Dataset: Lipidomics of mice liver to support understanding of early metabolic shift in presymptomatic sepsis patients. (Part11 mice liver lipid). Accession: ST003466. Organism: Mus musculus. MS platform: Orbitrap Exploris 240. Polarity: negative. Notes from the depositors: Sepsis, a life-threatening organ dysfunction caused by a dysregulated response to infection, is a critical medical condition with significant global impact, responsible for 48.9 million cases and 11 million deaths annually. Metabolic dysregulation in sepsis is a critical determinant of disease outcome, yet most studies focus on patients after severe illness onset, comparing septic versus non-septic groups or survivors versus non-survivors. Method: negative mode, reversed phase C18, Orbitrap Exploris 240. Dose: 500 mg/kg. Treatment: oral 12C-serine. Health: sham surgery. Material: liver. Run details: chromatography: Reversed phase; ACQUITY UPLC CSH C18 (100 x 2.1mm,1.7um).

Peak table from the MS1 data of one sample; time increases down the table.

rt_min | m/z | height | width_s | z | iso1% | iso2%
9.68 | 871.581 | 3.6e5 | 14 | - | - | -
9.68 | 1006.538 | 1.8e5 | 16 | 1 | 49 | -
9.68 | 1086.128 | 1.7e5 | 9 | 1 | 104 | 72
9.68 | 914.549 | 1.7e5 | 16 | - | - | -
9.68 | 952.513 | 1.7e5 | 12 | 1 | 63 | -
9.68 | 855.486 | 1.5e5 | 10 | - | - | -
9.68 | 1121.528 | 1.4e5 | 18 | 1 | 45 | -
9.68 | 201.071 | 1.2e5 | 9 | - | - | -
9.68 | 855.509 | 9.1e4 | 11 | - | - | -
9.68 | 849.502 | 7.9e4 | 14 | - | - | -
9.69 | 449.312 | 6.7e4 | 15 | - | - | -
9.70 | 968.571 | 2.7e5 | 14 | 1 | 62 | 39
9.70 | 855.702 | 1.5e5 | 10 | - | - | -
9.70 | 1036.559 | 1.1e5 | 12 | - | - | -
9.70 | 1113.505 | 8.7e4 | 15 | - | - | -
9.70 | 1013.089 | 7.0e4 | 7 | 1 | 98 | -
9.70 | 213.651 | 6.9e4 | 12 | - | - | -
9.71 | 846.562 | 4.1e5 | 14 | 1 | 39 | 12
9.71 | 938.552 | 3.0e5 | 13 | - | - | -
9.71 | 1085.129 | 1.6e5 | 10 | - | - | -
9.71 | 713.512 | 1.2e5 | 24 | - | - | -
9.71 | 989.573 | 9.8e4 | 10 | - | - | -
9.71 | 935.465 | 7.7e4 | 12 | 1 | 79 | -
9.71 | 999.520 | 7.5e4 | 31 | - | - | -
9.72 | 888.503 | 2.1e5 | 10 | 1 | 59 | -
9.72 | 1016.568 | 1.5e5 | 16 | 1 | 57 | -
9.72 | 992.572 | 1.3e5 | 14 | - | - | -
9.72 | 492.362 | 9.6e4 | 15 | - | - | -
9.72 | 996.518 | 9.5e4 | 18 | - | - | -
9.72 | 1015.088 | 8.0e4 | 9 | 1 | 82 | -
9.73 | 872.582 | 2.1e5 | 10 | - | - | -
9.73 | 848.498 | 1.7e5 | 14 | - | - | -
9.73 | 905.523 | 1.1e5 | 11 | - | - | -
9.73 | 313.078 | 6.8e4 | 27 | - | - | -
9.74 | 235.926 | 4.0e5 | 3 | - | - | -
9.74 | 239.949 | 2.8e5 | 5 | - | - | -
9.74 | 225.897 | 2.6e5 | 3 | - | - | -
9.74 | 239.903 | 1.4e5 | 9 | - | - | -
9.74 | 1050.455 | 1.3e5 | 14 | 1 | 61 | -
9.74 | 205.988 | 1.2e5 | 3 | - | - | -
9.74 | 1045.518 | 1.2e5 | 14 | 1 | 93 | -
9.74 | 1060.570 | 1.1e5 | 10 | - | - | -
9.74 | 922.509 | 1.0e5 | 14 | - | - | -
9.74 | 875.509 | 1.0e5 | 14 | 1 | 61 | -
9.74 | 893.156 | 1.0e5 | 11 | 1 | 71 | 74
9.74 | 281.950 | 9.6e4 | 3 | - | - | -
9.74 | 241.947 | 9.5e4 | 3 | - | - | -
9.74 | 910.482 | 9.2e4 | 15 | - | - | -
9.74 | 227.894 | 8.6e4 | 7 | - | - | -
9.75 | 988.484 | 3.2e5 | 15 | - | - | -
9.75 | 231.932 | 1.9e5 | 34 | - | - | -
9.75 | 913.552 | 1.7e5 | 14 | - | - | -
9.76 | 975.529 | 1.2e5 | 16 | - | - | -
9.76 | 1068.510 | 1.1e5 | 16 | - | - | -
9.76 | 1136.498 | 9.9e4 | 9 | 1 | 49 | -
9.76 | 1183.497 | 8.8e4 | 19 | 1 | 49 | -
9.76 | 802.560 | 7.4e4 | 17 | - | - | -
9.76 | 1057.475 | 6.9e4 | 15 | - | - | -
9.77 | 926.514 | 3.0e5 | 14 | - | - | -
9.77 | 1058.488 | 8.0e4 | 18 | - | - | -
9.78 | 883.616 | 7.0e4 | 11 | - | - | -
9.80 | 318.937 | 7.1e4 | 9 | - | - | -
9.81 | 1037.119 | 8.3e4 | 7 | 1 | 70 | 73
9.81 | 300.013 | 7.6e4 | 11 | - | - | -
9.82 | 507.294 | 7.3e4 | 9 | - | - | -
9.82 | 1250.482 | 7.2e4 | 20 | 1 | 59 | -
9.83 | 512.166 | 1.3e5 | 14 | - | - | -
9.83 | 1071.167 | 7.5e4 | 8 | - | - | -
9.84 | 948.594 | 2.4e5 | 9 | 1 | 55 | 19
9.84 | 229.874 | 1.4e5 | 19 | - | - | -
9.84 | 963.119 | 1.0e5 | 9 | 1 | 86 | 78
9.84 | 1072.168 | 8.6e4 | 9 | 1 | 81 | 57
9.85 | 1010.565 | 1.1e5 | 11 | 1 | 54 | -
9.85 | 223.840 | 7.3e4 | 13 | - | - | -
9.85 | 884.542 | 6.7e4 | 9 | 1 | 60 | -
9.86 | 502.137 | 1.5e5 | 15 | 1 | 30 | -
9.86 | 492.109 | 9.0e4 | 13 | - | - | -
9.89 | 242.943 | 3.5e5 | 13 | - | - | -
9.89 | 294.885 | 9.4e4 | 13 | - | - | -
9.89 | 494.106 | 8.8e4 | 13 | - | - | -
9.91 | 310.931 | 1.8e5 | 13 | - | - | -
9.91 | 502.859 | 1.1e5 | 13 | - | - | -
9.91 | 570.846 | 9.7e4 | 11 | - | - | -
9.91 | 576.863 | 7.0e4 | 11 | - | - | -
9.92 | 288.936 | 2.2e5 | 15 | - | - | -
9.92 | 378.918 | 1.2e5 | 11 | - | - | -
9.92 | 434.872 | 1.0e5 | 13 | - | - | -
9.92 | 226.966 | 7.6e4 | 15 | - | - | -
9.93 | 257.819 | 1.2e5 | 11 | - | - | -
9.93 | 508.876 | 1.2e5 | 11 | - | - | -
9.93 | 248.900 | 1.0e5 | 14 | - | - | -
9.94 | 440.889 | 2.0e5 | 13 | - | - | -
9.94 | 372.901 | 1.6e5 | 14 | - | - | -
9.94 | 255.822 | 1.3e5 | 11 | - | - | -
9.94 | 638.834 | 7.0e4 | 9 | - | - | -
9.95 | 221.842 | 3.1e5 | 12 | - | - | -
9.95 | 207.837 | 2.6e5 | 11 | - | - | -
9.95 | 209.834 | 7.9e4 | 12 | - | - | -
9.95 | 321.904 | 7.4e4 | 14 | - | - | -
9.95 | 303.939 | 6.9e4 | 12 | - | - | -
9.96 | 205.840 | 2.6e5 | 11 | - | - | -
9.96 | 215.868 | 2.0e5 | 13 | - | - | -
9.96 | 261.892 | 1.5e5 | 12 | - | - | -
9.96 | 217.866 | 1.4e5 | 12 | - | - | -
9.96 | 229.921 | 1.2e5 | 13 | - | - | -
9.96 | 263.889 | 1.1e5 | 13 | - | - | -
9.96 | 313.968 | 9.1e4 | 7 | - | - | -
9.96 | 231.918 | 8.7e4 | 13 | - | - | -
9.96 | 274.960 | 8.3e4 | 15 | - | - | -
9.96 | 212.911 | 7.7e4 | 14 | - | - | -
9.97 | 341.049 | 4.4e5 | 19 | - | - | -
9.97 | 504.135 | 9.7e4 | 15 | - | - | -
9.97 | 308.908 | 9.2e4 | 15 | - | - | -
9.99 | 352.853 | 1.1e5 | 3 | - | - | -
9.99 | 271.921 | 9.8e4 | 6 | - | - | -
10.01 | 203.978 | 7.3e4 | 16 | - | - | -
10.02 | 271.007 | 2.1e5 | 38 | - | - | -
10.02 | 834.526 | 8.2e4 | 10 | - | - | -
10.02 | 748.527 | 7.9e4 | 12 | 1 | 62 | -
10.02 | 1035.493 | 7.2e4 | 14 | - | - | -
10.02 | 1087.500 | 6.9e4 | 19 | - | - | -
10.03 | 1096.524 | 3.3e5 | 18 | - | - | -
10.03 | 1045.518 | 1.4e5 | 17 | - | - | -
10.03 | 1019.512 | 1.2e5 | 17 | 1 | 88 | -
10.03 | 1226.482 | 1.2e5 | 19 | 1 | 53 | 36
10.03 | 1113.507 | 1.1e5 | 4 | - | - | -
10.03 | 984.207 | 9.0e4 | 9 | - | - | -
10.03 | 1098.530 | 8.6e4 | 13 | - | - | -
10.03 | 1050.524 | 8.3e4 | 17 | - | - | -
10.03 | 1148.467 | 7.9e4 | 18 | - | - | -
10.03 | 225.002 | 6.8e4 | 40 | - | - | -
10.04 | 743.139 | 1.1e5 | 12 | 1 | 74 | 51
10.04 | 1092.513 | 7.0e4 | 17 | - | - | -
10.05 | 992.567 | 1.9e5 | 15 | - | - | -
10.05 | 957.541 | 1.1e5 | 17 | 1 | 69 | -
10.05 | 211.949 | 8.6e4 | 9 | - | - | -
10.06 | 608.526 | 8.4e4 | 9 | 1 | 33 | -
10.06 | 983.207 | 7.3e4 | 9 | 3 | 205 | -
10.06 | 771.573 | 7.1e4 | 3 | - | - | -
10.07 | 823.564 | 2.1e5 | 14 | - | - | -
10.07 | 964.570 | 1.6e5 | 14 | 1 | 61 | -
10.07 | 608.331 | 1.0e5 | 35 | - | - | -
10.07 | 963.557 | 9.9e4 | 13 | - | - | -
10.07 | 724.528 | 8.1e4 | 11 | - | - | -
10.07 | 1142.516 | 7.7e4 | 16 | - | - | -
10.08 | 847.581 | 4.4e5 | 13 | 1 | 48 | -
10.08 | 945.573 | 2.1e5 | 13 | - | - | -
10.08 | 968.572 | 1.8e5 | 15 | - | - | -
10.08 | 972.521 | 1.3e5 | 17 | - | - | -
10.08 | 208.977 | 1.3e5 | 20 | - | - | -
10.08 | 203.082 | 9.3e4 | 13 | - | - | -
10.09 | 982.540 | 2.5e5 | 15 | 1 | 61 | -
10.09 | 555.384 | 2.3e5 | 9 | 1 | 47 | -
10.09 | 1091.509 | 1.8e5 | 14 | - | - | -
10.09 | 978.524 | 1.4e5 | 13 | 1 | 63 | 72
10.09 | 916.563 | 1.3e5 | 16 | - | - | -
10.09 | 976.522 | 1.3e5 | 15 | - | - | -
10.09 | 806.105 | 8.2e4 | 9 | - | - | -
10.11 | 203.087 | 1.9e5 | 12 | - | - | -
10.11 | 1044.509 | 1.7e5 | 16 | - | - | -
10.11 | 203.074 | 1.2e5 | 9 | - | - | -
10.11 | 595.101 | 9.7e4 | 9 | - | - | -
10.11 | 207.651 | 7.8e4 | 11 | - | - | -
10.11 | 1011.200 | 7.1e4 | 7 | 1 | 87 | 76
10.12 | 875.145 | 4.4e5 | 9 | 1 | 85 | 79
10.12 | 1012.559 | 1.5e5 | 14 | 1 | 70 | -
10.12 | 770.567 | 1.2e5 | 12 | - | - | -
10.12 | 993.572 | 1.2e5 | 14 | 1 | 33 | -
10.12 | 201.071 | 9.1e4 | 12 | - | - | -
10.12 | 417.207 | 6.8e4 | 16 | - | - | -
10.12 | 1165.516 | 6.8e4 | 18 | - | - | -
10.13 | 888.550 | 4.2e5 | 16 | 1 | 52 | 43
10.13 | 914.552 | 4.0e5 | 14 | 1 | 73 | -
10.13 | 944.570 | 3.6e5 | 13 | - | - | -
10.13 | 830.695 | 3.3e5 | 12 | 1 | 43 | -
10.13 | 950.524 | 3.0e5 | 14 | 1 | 58 | 37
10.13 | 830.674 | 2.8e5 | 10 | - | - | -
10.13 | 1034.489 | 1.0e5 | 18 | - | - | -
10.13 | 1102.477 | 8.0e4 | 17 | 1 | 80 | -
10.13 | 975.524 | 7.6e4 | 13 | - | - | -
10.13 | 1008.165 | 7.4e4 | 7 | - | - | -
10.13 | 535.289 | 7.3e4 | 100 | - | - | -
10.14 | 207.976 | 3.3e5 | 28 | - | - | -
10.14 | 1158.495 | 2.2e5 | 18 | 1 | 53 | -
10.14 | 803.104 | 2.1e5 | 10 | 1 | 80 | 72
10.14 | 966.506 | 1.6e5 | 15 | 1 | 52 | -
10.14 | 956.536 | 1.5e5 | 17 | - | - | -
10.14 | 1089.507 | 1.3e5 | 15 | - | - | -
10.14 | 946.574 | 1.3e5 | 14 | 1 | 40 | -
10.14 | 977.535 | 1.1e5 | 15 | - | - | -
10.14 | 1017.523 | 1.0e5 | 13 | - | - | -
10.14 | 1046.516 | 1.0e5 | 16 | - | - | -
10.14 | 1122.528 | 8.2e4 | 18 | 1 | 62 | -
10.14 | 1024.525 | 7.7e4 | 12 | 1 | 71 | 41
10.14 | 849.587 | 7.5e4 | 12 | - | - | -
10.14 | 921.151 | 6.8e4 | 6 | - | - | -
10.15 | 1090.507 | 3.0e5 | 15 | - | - | -
10.15 | 1035.563 | 2.1e5 | 14 | 1 | 66 | -
10.15 | 1021.517 | 1.8e5 | 11 | 1 | 54 | -
10.15 | 1060.555 | 1.2e5 | 15 | 1 | 47 | -
10.15 | 1074.528 | 7.7e4 | 17 | 1 | 85 | -
10.15 | 843.567 | 7.3e4 | 13 | - | - | -
10.16 | 891.551 | 1.0e5 | 15 | - | - | -
10.16 | 1151.476 | 7.3e4 | 13 | 1 | 86 | -
10.16 | 1102.543 | 6.9e4 | 7 | - | - | -
10.16 | 1007.163 | 6.8e4 | 9 | - | - | -
10.17 | 1018.512 | 2.0e5 | 18 | - | - | -
10.17 | 1220.462 | 7.0e4 | 18 | 1 | 68 | 44
10.18 | 249.978 | 3.3e5 | 11 | - | - | -
10.18 | 1097.529 | 1.8e5 | 18 | - | - | -
10.18 | 718.529 | 1.4e5 | 16 | 1 | 19 | -
10.18 | 352.854 | 1.1e5 | 5 | - | - | -
10.20 | 252.997 | 2.7e5 | 39 | - | - | -
10.20 | 204.974 | 2.4e5 | 38 | - | - | -
10.20 | 1034.554 | 2.0e5 | 18 | - | - | -
10.20 | 1112.497 | 9.9e4 | 17 | - | - | -
10.20 | 257.955 | 7.8e4 | 40 | - | - | -
10.20 | 953.121 | 6.8e4 | 11 | 1 | 93 | 76
10.21 | 1164.513 | 1.2e5 | 19 | - | - | -
10.21 | 784.511 | 1.0e5 | 12 | 1 | 50 | -
10.21 | 846.481 | 8.4e4 | 9 | 1 | 51 | -
10.21 | 308.908 | 7.9e4 | 15 | - | - | -
10.22 | 924.594 | 2.1e5 | 11 | 1 | 44 | 16
10.22 | 1086.498 | 1.1e5 | 20 | - | - | -
10.22 | 313.054 | 9.6e4 | 17 | - | - | -
10.22 | 1030.157 | 8.7e4 | 10 | - | - | -
10.22 | 679.496 | 8.2e4 | 11 | 1 | 45 | -
10.22 | 1054.553 | 7.0e4 | 9 | 1 | 49 | -
10.24 | 751.458 | 1.4e5 | 16 | 1 | 41 | -
10.24 | 986.565 | 9.4e4 | 12 | 1 | 62 | -
10.24 | 794.570 | 7.2e4 | 7 | - | - | -
10.25 | 254.957 | 1.6e5 | 14 | - | - | -
10.26 | 1029.157 | 1.8e5 | 12 | - | - | -
10.26 | 747.484 | 8.4e4 | 9 | - | - | -
10.27 | 242.943 | 3.5e5 | 12 | - | - | -
10.27 | 288.936 | 2.3e5 | 14 | - | - | -
10.27 | 508.876 | 1.1e5 | 9 | - | - | -
10.27 | 502.859 | 9.6e4 | 11 | - | - | -
10.28 | 248.900 | 9.7e4 | 12 | - | - | -
10.28 | 294.885 | 9.7e4 | 11 | - | - | -
10.28 | 274.960 | 7.4e4 | 12 | - | - | -
10.29 | 221.842 | 2.9e5 | 11 | - | - | -
10.29 | 207.837 | 2.1e5 | 12 | - | - | -
10.29 | 440.888 | 2.0e5 | 12 | - | - | -
10.29 | 205.840 | 1.9e5 | 11 | - | - | -
10.29 | 217.866 | 1.3e5 | 12 | - | - | -
10.29 | 378.918 | 1.2e5 | 12 | - | - | -
10.29 | 750.324 | 9.8e4 | 9 | 1 | 47 | 93
10.29 | 263.889 | 8.8e4 | 12 | - | - | -
10.30 | 310.931 | 1.6e5 | 12 | - | - | -
10.30 | 570.847 | 9.1e4 | 11 | - | - | -
10.30 | 321.904 | 7.8e4 | 12 | - | - | -
10.30 | 226.966 | 7.2e4 | 11 | - | - | -
10.31 | 219.845 | 4.2e5 | 11 | - | - | -
10.31 | 372.901 | 1.6e5 | 12 | - | - | -
10.31 | 255.822 | 1.3e5 | 9 | - | - | -
10.31 | 434.872 | 1.0e5 | 13 | - | - | -
10.32 | 215.868 | 1.8e5 | 12 | - | - | -
10.32 | 261.892 | 1.3e5 | 12 | - | - | -
10.32 | 257.819 | 1.2e5 | 9 | - | - | -
10.32 | 212.911 | 1.2e5 | 7 | - | - | -
10.32 | 494.106 | 1.0e5 | 9 | 1 | 23 | 32
10.32 | 209.834 | 7.8e4 | 7 | - | - | -
10.33 | 917.186 | 1.5e5 | 7 | 1 | 66 | 65
10.33 | 492.109 | 1.0e5 | 9 | - | - | -
10.33 | 348.984 | 6.9e4 | 16 | - | - | -
10.34 | 248.960 | 8.6e4 | 20 | - | - | -
10.34 | 904.152 | 7.0e4 | 6 | 1 | 92 | -
10.36 | 502.137 | 1.4e5 | 15 | 1 | 35 | 71
10.37 | 903.152 | 6.7e4 | 10 | - | - | -
10.38 | 1087.127 | 1.7e5 | 9 | 1 | 63 | -
10.38 | 948.456 | 1.7e5 | 15 | - | - | -
10.38 | 1116.431 | 7.0e4 | 5 | - | - | -
10.39 | 996.501 | 1.6e5 | 15 | - | - | -
10.39 | 1100.459 | 1.6e5 | 18 | - | - | -
10.39 | 1086.130 | 1.3e5 | 10 | - | - | -
10.39 | 1048.445 | 1.1e5 | 17 | - | - | -
10.39 | 1156.414 | 1.0e5 | 16 | - | - | -
10.39 | 1028.460 | 1.0e5 | 16 | - | - | -
10.39 | 265.148 | 6.7e4 | 20 | - | - | -
10.40 | 892.605 | 1.7e5 | 11 | - | - | -
10.41 | 1162.430 | 1.7e5 | 18 | 1 | 46 | -
10.41 | 965.194 | 1.1e5 | 10 | - | - | -
10.41 | 893.488 | 1.1e5 | 16 | - | - | -
10.41 | 979.501 | 1.1e5 | 12 | - | - | -
10.41 | 986.473 | 9.9e4 | 18 | - | - | -
10.42 | 886.485 | 3.6e5 | 17 | - | - | -
10.42 | 1033.474 | 2.8e5 | 17 | - | - | -
10.42 | 421.226 | 2.1e5 | 14 | - | - | -
10.42 | 491.359 | 2.0e5 | 16 | 1 | 39 | -
10.42 | 919.496 | 1.7e5 | 8 | - | - | -
10.42 | 339.200 | 1.6e5 | 20 | - | - | -
10.42 | 1085.128 | 1.4e5 | 7 | - | - | -
10.42 | 866.511 | 1.4e5 | 14 | - | - | -
10.42 | 967.193 | 1.2e5 | 8 | - | - | -
10.42 | 820.157 | 1.1e5 | 6 | - | - | -
10.42 | 1096.447 | 9.6e4 | 8 | - | - | -
10.42 | 1078.465 | 9.1e4 | 18 | - | - | -
10.42 | 789.144 | 8.9e4 | 6 | 1 | 58 | -
10.42 | 958.469 | 8.2e4 | 12 | - | - | -
10.43 | 829.535 | 3.2e5 | 11 | 1 | 51 | -
10.43 | 766.467 | 3.1e5 | 10 | - | - | -
10.43 | 817.157 | 2.5e5 | 9 | 1 | 72 | 72
10.43 | 948.508 | 2.3e5 | 16 | - | - | -
10.43 | 201.071 | 2.1e5 | 12 | - | - | -
10.43 | 907.207 | 1.9e5 | 10 | 1 | 85 | 69
10.43 | 981.467 | 1.6e5 | 16 | - | - | -
10.43 | 893.610 | 1.0e5 | 12 | - | - | -
10.43 | 949.457 | 9.4e4 | 5 | - | - | -
10.43 | 766.395 | 9.3e4 | 3 | - | - | -
10.43 | 461.116 | 8.0e4 | 7 | - | - | -
10.44 | 224.027 | 3.4e5 | 10 | - | - | -
10.44 | 1052.250 | 3.2e5 | 12 | - | - | -
10.44 | 954.458 | 2.2e5 | 17 | - | - | -
10.44 | 978.496 | 2.0e5 | 12 | - | - | -
10.44 | 915.474 | 1.2e5 | 10 | 1 | 90 | -
10.44 | 956.456 | 1.0e5 | 16 | - | - | -
10.44 | 910.206 | 8.3e4 | 7 | - | - | -
10.44 | 921.465 | 7.2e4 | 10 | - | - | -
10.45 | 826.495 | 3.0e5 | 16 | 1 | 57 | -
10.45 | 343.995 | 1.9e5 | 18 | - | - | -
10.45 | 767.634 | 1.8e5 | 12 | - | - | -
10.45 | 277.184 | 9.9e4 | 14 | - | - | -
10.45 | 922.462 | 9.9e4 | 13 | - | - | -
10.45 | 227.494 | 9.1e4 | 10 | - | - | -
10.45 | 1064.489 | 8.9e4 | 16 | - | - | -
10.45 | 1139.232 | 7.8e4 | 14 | - | - | -
10.45 | 968.503 | 7.1e4 | 14 | - | - | -
10.46 | 851.512 | 4.3e5 | 15 | 1 | 40 | -
10.46 | 900.521 | 4.1e5 | 12 | 1 | 51 | -
10.46 | 225.025 | 2.8e5 | 8 | - | - | -
10.46 | 953.471 | 1.8e5 | 11 | - | - | -
10.46 | 888.468 | 1.7e5 | 12 | - | - | -
10.46 | 957.464 | 1.4e5 | 12 | - | - | -
10.46 | 1011.482 | 1.1e5 | 10 | - | - | -
10.46 | 966.195 | 1.1e5 | 10 | - | - | -
10.46 | 1022.217 | 1.1e5 | 12 | - | - | -
10.46 | 987.482 | 6.8e4 | 14 | - | - | -
10.47 | 240.058 | 4.3e5 | 10 | 1 | 19 | -
10.47 | 203.087 | 3.8e5 | 12 | - | - | -
10.47 | 1105.113 | 3.7e5 | 16 | - | - | -
10.47 | 1119.138 | 2.5e5 | 13 | - | - | -
10.47 | 949.511 | 1.7e5 | 14 | - | - | -
10.47 | 866.462 | 1.3e5 | 12 | - | - | -
10.47 | 1174.152 | 1.3e5 | 10 | - | - | -
10.47 | 899.504 | 1.2e5 | 14 | - | - | -
10.47 | 1016.493 | 1.0e5 | 16 | - | - | -
10.49 | 865.509 | 4.0e5 | 14 | - | - | -
10.49 | 241.056 | 3.1e5 | 10 | - | - | -
10.49 | 743.543 | 3.0e5 | 18 | 1 | 28 | -
10.49 | 1027.455 | 2.2e5 | 15 | - | - | -
10.49 | 203.074 | 1.6e5 | 13 | - | - | -
10.49 | 942.565 | 1.2e5 | 12 | 1 | 51 | -
10.49 | 920.463 | 1.1e5 | 14 | - | - | -
10.49 | 924.458 | 9.4e4 | 7 | - | - | -
10.49 | 422.230 | 7.1e4 | 8 | - | - | -
10.50 | 1032.471 | 4.3e5 | 17 | - | - | -
10.50 | 1051.250 | 3.2e5 | 12 | - | - | -
10.50 | 1053.249 | 2.7e5 | 12 | 1 | 65 | 45
10.50 | 918.487 | 2.3e5 | 16 | - | - | -
10.50 | 914.473 | 1.9e5 | 13 | - | - | -
10.50 | 887.482 | 1.8e5 | 12 | - | - | -
10.50 | 1110.107 | 1.2e5 | 16 | - | - | -
10.50 | 840.471 | 1.0e5 | 14 | - | - | -
10.51 | 1104.111 | 4.4e5 | 14 | - | - | -
10.51 | 249.978 | 4.4e5 | 3 | - | - | -
10.51 | 1108.109 | 3.5e5 | 16 | - | - | -
10.51 | 1094.442 | 3.0e5 | 16 | 1 | 60 | -
10.51 | 911.464 | 2.4e5 | 10 | 1 | 81 | -
10.51 | 1166.120 | 2.1e5 | 12 | - | - | -
10.51 | 1025.448 | 2.0e5 | 12 | - | - | -
10.51 | 892.484 | 1.9e5 | 17 | - | - | -
10.51 | 980.457 | 1.9e5 | 16 | - | - | -
10.51 | 225.897 | 1.8e5 | 3 | - | - | -
10.51 | 1120.137 | 1.5e5 | 10 | 1 | 62 | -
10.51 | 1176.151 | 1.5e5 | 12 | - | - | -
10.51 | 1164.121 | 1.4e5 | 12 | - | - | -
10.51 | 970.438 | 1.4e5 | 16 | 1 | 68 | -
10.51 | 1175.152 | 1.1e5 | 12 | - | - | -
10.51 | 1168.120 | 9.8e4 | 15 | - | - | -
10.51 | 1050.251 | 9.8e4 | 7 | - | - | -
10.51 | 1058.475 | 9.3e4 | 14 | - | - | -
10.51 | 1087.425 | 9.2e4 | 15 | - | - | -
10.51 | 752.322 | 9.0e4 | 5 | - | - | -
10.51 | 1044.435 | 8.8e4 | 14 | - | - | -
10.51 | 1079.467 | 8.3e4 | 14 | - | - | -
10.51 | 750.324 | 7.4e4 | 7 | - | - | -
10.52 | 982.462 | 1.6e5 | 13 | 1 | 39 | -
10.52 | 1123.134 | 9.0e4 | 3 | - | - | -
10.52 | 1152.131 | 8.9e4 | 8 | - | - | -
10.53 | 970.501 | 2.7e5 | 17 | 1 | 69 | -
10.53 | 1010.477 | 1.4e5 | 16 | - | - | -
10.53 | 955.461 | 1.2e5 | 16 | - | - | -
10.53 | 1022.447 | 1.2e5 | 11 | 1 | 66 | 61
10.53 | 894.485 | 1.0e5 | 17 | - | - | -
10.53 | 1101.463 | 1.0e5 | 16 | - | - | -
10.53 | 1012.481 | 7.7e4 | 15 | - | - | -
10.54 | 1026.448 | 3.8e5 | 16 | - | - | -
10.54 | 1165.124 | 1.4e5 | 14 | - | - | -
10.54 | 908.466 | 1.4e5 | 16 | 1 | 72 | -
